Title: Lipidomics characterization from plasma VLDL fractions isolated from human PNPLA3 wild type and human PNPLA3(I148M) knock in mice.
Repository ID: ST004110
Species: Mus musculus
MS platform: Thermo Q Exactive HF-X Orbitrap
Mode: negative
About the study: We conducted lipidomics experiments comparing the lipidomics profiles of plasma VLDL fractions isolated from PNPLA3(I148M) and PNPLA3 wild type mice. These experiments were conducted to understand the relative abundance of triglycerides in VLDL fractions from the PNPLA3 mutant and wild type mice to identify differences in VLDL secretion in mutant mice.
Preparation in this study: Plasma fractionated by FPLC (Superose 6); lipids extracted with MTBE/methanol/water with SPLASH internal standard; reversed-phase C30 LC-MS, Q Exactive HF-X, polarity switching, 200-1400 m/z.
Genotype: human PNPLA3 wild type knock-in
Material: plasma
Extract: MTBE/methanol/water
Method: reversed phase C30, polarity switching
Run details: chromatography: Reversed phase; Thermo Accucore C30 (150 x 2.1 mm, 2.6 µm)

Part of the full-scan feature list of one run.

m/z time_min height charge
248.8971 7.02 6.1e5 -
248.9538 7.03 4.0e5 -
212.9107 7.06 5.6e5 -
249.0510 7.13 3.6e5 -
465.3050 7.21 4.0e5 1
813.5997 7.21 3.2e5 -
574.8850 7.21 2.6e5 -
249.0472 7.25 8.3e5 -
248.8976 7.27 7.1e5 -
231.9316 7.34 7.7e5 -
604.8519 7.36 2.7e5 -
745.6120 7.37 1.7e6 1
606.8493 7.37 3.9e5 -
656.8232 7.37 2.6e5 -
725.6431 7.39 4.9e5 1
586.9038 7.39 3.7e5 -
248.9023 7.50 7.9e5 -
249.0414 7.52 5.4e5 -
248.8971 7.62 6.0e5 -
747.6182 7.62 2.6e5 -
249.0020 7.64 3.2e5 -
248.9017 7.71 7.8e5 -
248.9450 7.76 3.3e5 -
249.0064 7.78 3.7e5 -
248.8966 7.83 4.0e5 -
248.9538 7.84 3.4e5 -
248.8991 7.87 7.7e5 -
249.0462 8.11 8.3e5 -
248.9539 8.15 3.8e5 -
248.9023 8.23 8.1e5 -
235.9262 8.26 5.2e6 1
231.9317 8.26 1.5e6 -
233.9310 8.26 4.3e5 -
249.0453 8.30 8.1e5 -
248.9050 8.33 5.8e5 -
235.9262 8.36 5.3e6 1
231.9317 8.36 1.5e6 -
233.9308 8.36 4.0e5 -
248.9051 8.51 5.5e5 -
212.9106 8.52 3.5e5 -
248.9538 8.54 4.0e5 -
231.9317 8.58 1.1e6 -
248.9008 8.68 8.4e5 -
249.0496 8.68 5.8e5 -
249.0424 8.77 7.4e5 -
212.9107 8.79 8.5e5 -
249.0503 8.95 4.3e5 -
248.8982 9.04 6.8e5 -
249.0459 9.05 7.9e5 -
249.0498 9.19 5.1e5 -
248.9495 9.33 2.6e5 -
249.0465 9.35 8.3e5 -
249.0023 9.35 3.3e5 -
248.9539 9.42 4.2e5 -
248.9450 9.42 3.3e5 -
248.9004 9.54 8.5e5 -
231.9317 9.70 7.2e5 -
248.8966 9.79 4.6e5 -
248.9539 9.80 3.7e5 -
249.0493 9.89 6.5e5 -
249.0444 9.94 8.1e5 -
248.9042 9.98 6.5e5 -
248.9001 10.04 7.6e5 -
701.5858 10.23 3.3e5 -
249.0471 10.25 8.3e5 -
249.0063 10.37 3.4e5 -
248.8966 10.44 5.6e5 -
248.9023 10.50 8.2e5 -
248.9539 10.53 4.5e5 -
249.0432 10.60 7.5e5 -
212.9107 10.65 3.2e5 -
248.9021 10.76 8.3e5 -
248.8967 10.87 4.8e5 -
212.9107 10.90 3.6e5 -
231.9317 10.91 2.3e6 -
231.9317 10.97 2.0e6 -
207.9310 10.97 3.0e5 -
303.9140 10.97 2.6e5 -
249.0469 11.03 7.9e5 -
248.8965 11.04 3.9e5 -
248.9449 11.25 3.1e5 -
235.9262 11.31 6.2e6 1
231.9317 11.31 2.5e6 -
352.8542 11.31 2.0e6 -
500.7854 11.31 1.7e6 -
348.8596 11.31 5.6e5 -
233.9309 11.31 3.8e5 -
212.9107 11.31 3.6e5 -
222.8782 11.31 3.5e5 -
207.9310 11.31 3.5e5 -
248.9062 11.31 3.3e5 -
248.8997 11.37 8.5e5 -
249.0507 11.37 4.2e5 -
249.0452 11.44 9.1e5 -
248.9406 11.44 3.3e5 -
249.0065 11.57 3.8e5 -
248.9015 11.71 8.5e5 -
248.9446 11.78 3.0e5 -
249.0428 11.82 6.6e5 -
249.0488 11.87 7.1e5 -
248.9494 11.87 2.7e5 -
249.0021 11.90 3.2e5 -
248.8970 11.93 6.6e5 -
797.6045 12.06 9.7e5 1
719.5881 12.06 3.6e5 -
248.9055 12.10 4.6e5 -
248.8981 12.18 7.9e5 -
850.5625 12.18 4.3e5 1
729.6170 12.22 3.2e6 1
249.0019 12.22 3.1e5 -
248.9404 12.22 2.9e5 -
472.9362 12.23 3.1e5 -
588.8358 12.25 2.8e5 -
518.9160 12.27 9.5e5 -
506.8974 12.27 7.6e5 1
280.9400 12.27 7.6e5 -
709.6480 12.27 6.1e5 1
384.9359 12.27 6.0e5 -
540.8585 12.27 5.5e5 -
482.9579 12.27 4.7e5 -
248.9452 12.27 3.4e5 -
466.9451 12.27 2.8e5 1
249.9639 12.27 2.6e5 -
584.8414 12.27 2.5e5 -
312.0430 12.28 1.1e6 -
538.8611 12.28 7.3e5 -
550.8805 12.28 6.5e5 1
396.8915 12.28 6.3e5 -
383.0802 12.28 4.4e5 1
456.9609 12.28 2.5e5 -
248.9650 12.29 1.2e6 -
426.9683 12.29 1.1e6 1
516.9190 12.29 8.5e5 1
249.0426 12.29 7.8e5 -
552.8773 12.29 7.5e5 1
520.9127 12.29 7.0e5 -
536.8644 12.29 5.5e5 1
484.9550 12.29 5.3e5 1
500.9066 12.29 3.5e5 1
456.8979 12.29 3.1e5 -
506.8720 12.29 3.0e5 -
542.8557 12.29 2.7e5 -
502.9036 12.31 1.0e6 1
248.9046 12.31 7.0e5 -
470.9393 12.31 6.4e5 -
468.9422 12.31 5.7e5 1
492.8562 12.31 3.9e5 -
293.1764 12.31 3.8e5 -
514.9218 12.31 3.3e5 -
508.8942 12.31 2.7e5 -
782.6400 12.32 5.9e6 1
458.8949 12.32 3.4e5 -
850.6270 12.32 3.2e5 1
490.8587 12.32 2.9e5 -
248.9401 12.32 2.8e5 -
556.8709 12.32 2.7e5 -
248.9853 12.34 1.2e6 -
249.0459 12.34 9.0e5 -
586.8381 12.34 3.4e5 -
781.6335 12.34 3.0e5 -
740.5485 12.38 8.6e6 1
808.5363 12.38 3.0e5 1
739.5420 12.40 6.4e5 -
248.9448 12.41 2.8e5 -
348.8699 12.46 9.3e5 -
212.9107 12.52 3.5e5 -
249.0497 12.53 5.8e5 -
826.5628 12.59 5.4e5 1
249.0491 12.68 6.4e5 -
249.0419 12.74 5.3e5 -
249.0025 12.83 3.0e5 -
802.5622 12.84 9.7e5 1
248.9039 12.86 7.7e5 -
248.9017 12.97 8.3e5 -
248.9494 12.97 2.9e5 -
212.9106 13.03 1.2e6 -
249.0413 13.06 5.0e5 -
572.8879 13.14 3.1e5 -
248.8978 13.16 6.5e5 -
933.5818 13.18 3.5e5 -
865.5936 13.19 1.1e6 1
797.6061 13.21 2.7e7 1
329.1083 13.21 2.1e6 -
796.6000 13.21 1.9e6 -
426.9682 13.21 7.5e5 1
518.9161 13.21 3.2e5 -
502.9033 13.21 3.1e5 1
620.8647 13.21 3.0e5 -
470.9393 13.21 2.8e5 -
468.9421 13.21 2.5e5 -
516.9188 13.21 2.5e5 -
248.9043 13.22 5.9e5 -
371.1189 13.22 4.3e5 -
504.9003 13.22 3.5e5 -
586.9037 13.22 2.8e5 -
249.0423 13.27 5.9e5 -
248.9014 13.46 8.6e5 -
248.9052 13.50 5.6e5 -
248.9448 13.50 3.8e5 -
709.5535 13.52 1.7e6 1
249.0493 13.59 6.8e5 -
249.0455 13.83 8.4e5 -
248.9053 13.83 5.1e5 -
663.5695 13.89 3.0e5 -
248.8983 13.92 7.3e5 -
248.9973 13.92 3.2e5 -
249.0485 13.97 6.8e5 -
248.9407 14.05 3.4e5 -
249.0490 14.15 6.0e5 -
804.5782 14.17 4.0e5 1
249.0412 14.21 4.9e5 -
249.0020 14.28 3.1e5 -
249.0456 14.30 8.3e5 -
248.8971 14.31 6.5e5 -
249.0408 14.37 3.8e5 -
249.0063 14.40 3.2e5 -
854.5935 14.42 4.0e5 -
249.0499 14.46 5.4e5 -
248.9017 14.49 8.4e5 -
1095.8554 14.49 3.9e5 1
1027.8682 14.50 2.6e6 1
1017.8387 14.50 2.5e5 1
231.9317 14.55 9.9e6 -
539.7881 14.55 9.9e6 -
235.9262 14.55 7.5e6 1
346.8724 14.55 7.4e6 -
348.8701 14.55 5.4e6 -
511.7929 14.55 4.8e6 -
500.7855 14.55 4.0e6 -
352.8541 14.55 3.5e6 -
469.7817 14.55 2.4e6 -
348.8596 14.55 2.0e6 -
502.7807 14.55 1.3e6 -
560.8763 14.55 1.3e6 -
232.9315 14.55 1.0e6 -
299.9193 14.55 1.0e6 -
257.9395 14.55 9.7e5 -
356.9012 14.55 9.7e5 -
350.8676 14.55 9.2e5 -
233.9307 14.55 6.3e5 -
562.8744 14.55 6.0e5 -
207.9310 14.55 4.3e5 -
337.9064 14.55 4.2e5 -
358.8995 14.55 4.2e5 -
1007.8992 14.55 3.6e5 1
312.9112 14.55 3.6e5 -
259.9360 14.55 2.8e5 -
212.9106 14.55 2.5e5 -
249.0425 14.61 6.4e5 -
248.9057 14.62 4.0e5 -
830.5937 14.62 4.0e5 1
248.9449 14.64 2.8e5 -
352.8543 14.71 2.9e5 -
248.9023 14.84 7.7e5 -
249.0462 14.90 8.1e5 -
248.9053 14.98 5.5e5 -
248.9012 15.14 8.5e5 -
296.9820 15.14 2.8e5 -
231.9317 15.17 2.1e6 -
225.8972 15.17 4.4e5 -
233.9308 15.17 4.1e5 -
348.8596 15.17 3.5e5 -
236.9299 15.17 3.0e5 -
299.9194 15.17 2.5e5 -
249.0423 15.18 6.4e5 -
248.9449 15.46 3.1e5 -
249.0020 15.57 2.9e5 -
249.0457 15.60 7.8e5 -
248.8979 15.60 6.2e5 -
346.8722 15.64 9.6e5 -
249.0064 15.70 3.6e5 -
248.9054 15.82 4.5e5 -
498.7867 15.83 4.4e5 -
249.0459 16.00 8.5e5 -
249.0492 16.06 7.1e5 -
352.8542 16.07 7.8e5 -
498.7875 16.07 2.8e5 -
248.9016 16.13 8.5e5 -
249.0417 16.16 5.1e5 -
248.9647 16.26 1.0e6 -
498.7860 16.35 3.0e5 -
249.0419 16.37 5.5e5 -
248.9010 16.38 8.1e5 -
248.9046 16.65 6.9e5 -
248.9449 16.69 3.1e5 -
248.8977 16.70 6.9e5 -
249.0417 16.72 5.4e5 -
249.0060 16.79 3.4e5 -
248.9042 16.85 6.5e5 -
212.9106 17.04 3.1e5 -
713.6220 17.12 7.1e5 1
781.6097 17.12 3.8e5 1
248.9058 17.13 4.0e5 -
248.8982 17.28 7.4e5 -
249.0428 17.29 8.0e5 -
539.7878 17.33 1.1e6 -
500.7853 17.33 8.1e5 -
557.8340 17.33 5.1e5 -
511.7925 17.33 4.9e5 -
352.8544 17.33 3.6e5 -
553.8403 17.33 3.2e5 -
249.0020 17.39 2.8e5 -
248.8977 17.58 6.9e5 -
248.9616 17.61 3.3e6 -
539.7881 17.66 6.5e6 1
231.9317 17.66 4.1e6 -
500.7854 17.66 4.1e6 -
557.8344 17.66 3.2e6 -
553.8403 17.66 2.7e6 -
511.7930 17.66 2.6e6 -
352.8541 17.66 2.3e6 -
502.7806 17.66 1.4e6 -
469.7818 17.66 1.4e6 -
535.7939 17.66 1.4e6 -
537.7932 17.66 1.3e6 -
496.7910 17.66 1.2e6 -
348.8598 17.66 1.1e6 -
498.7877 17.66 1.0e6 -
465.7871 17.66 9.4e5 -
212.9107 17.66 7.9e5 -
299.9194 17.66 5.2e5 -
233.9306 17.66 4.4e5 -
232.9315 17.66 4.1e5 -
390.8709 17.66 3.9e5 -
225.8971 17.66 3.2e5 -
236.9303 17.66 2.6e5 -
249.0498 17.69 5.5e5 -
348.8700 17.72 3.5e5 -
310.9313 17.83 2.8e5 -
1011.8732 17.95 5.3e5 1
249.0020 17.98 2.9e5 -
248.9405 18.00 3.4e5 -
212.9107 18.01 2.7e5 -
303.9140 18.01 2.5e5 -
426.9684 18.03 4.7e6 1
231.9317 18.03 4.5e6 -
539.7881 18.03 4.1e6 1
500.7853 18.03 3.1e6 1
257.9394 18.03 2.9e6 -
244.9857 18.03 2.4e6 -
557.8344 18.03 2.4e6 1
511.7930 18.03 1.8e6 1
553.8403 18.03 1.6e6 -
344.9797 18.03 1.5e6 1
352.8541 18.03 1.5e6 -
535.7938 18.03 1.2e6 1
248.9014 18.03 1.1e6 -
299.9195 18.03 1.0e6 -
469.7819 18.03 9.8e5 -
259.9362 18.03 9.2e5 -
346.8727 18.03 8.7e5 -
496.7910 18.03 8.1e5 1
348.8597 18.03 7.9e5 -
607.7761 18.03 6.7e5 -
465.7873 18.03 6.6e5 -
233.9307 18.03 6.4e5 -
348.8702 18.03 6.3e5 -
555.8395 18.03 6.0e5 -
242.9437 18.03 5.9e5 -
225.8972 18.03 5.6e5 -
367.9074 18.03 5.1e5 -
230.9862 18.03 5.0e5 -
537.7694 18.03 4.8e5 -
232.9313 18.03 4.5e5 -
543.7826 18.03 4.3e5 -
390.8709 18.03 4.2e5 -
507.7984 18.03 3.9e5 -
509.7980 18.03 3.9e5 -
660.7102 18.03 3.8e5 -
568.7727 18.03 3.8e5 -
551.8451 18.03 3.2e5 -
236.9300 18.03 3.2e5 -
248.9973 18.03 3.1e5 -
656.7158 18.03 3.0e5 -
250.9809 18.03 2.7e5 -
207.9309 18.03 2.6e5 -
311.1690 18.03 2.5e5 -
248.8975 18.06 7.1e5 -
248.9047 18.10 6.1e5 -
212.9107 18.38 6.7e5 -
248.9004 18.44 8.3e5 -
249.0491 18.46 6.3e5 -
231.9317 18.49 3.3e6 -
257.9394 18.49 9.9e5 -
1011.8734 18.49 7.5e5 1
299.9194 18.49 5.9e5 -
232.9316 18.49 3.8e5 -
225.8972 18.49 3.2e5 -
259.9360 18.49 3.0e5 -
212.9107 18.49 2.8e5 -
248.9616 18.53 3.8e6 -
248.9044 18.72 6.3e5 -
249.0455 18.82 8.0e5 -
248.9973 18.82 3.0e5 -
249.0497 18.84 5.2e5 -
509.4944 18.85 2.7e5 -
249.0086 18.85 2.6e5 -
212.9107 18.97 6.5e5 -
249.0424 19.03 6.6e5 -
248.8980 19.19 6.4e5 -
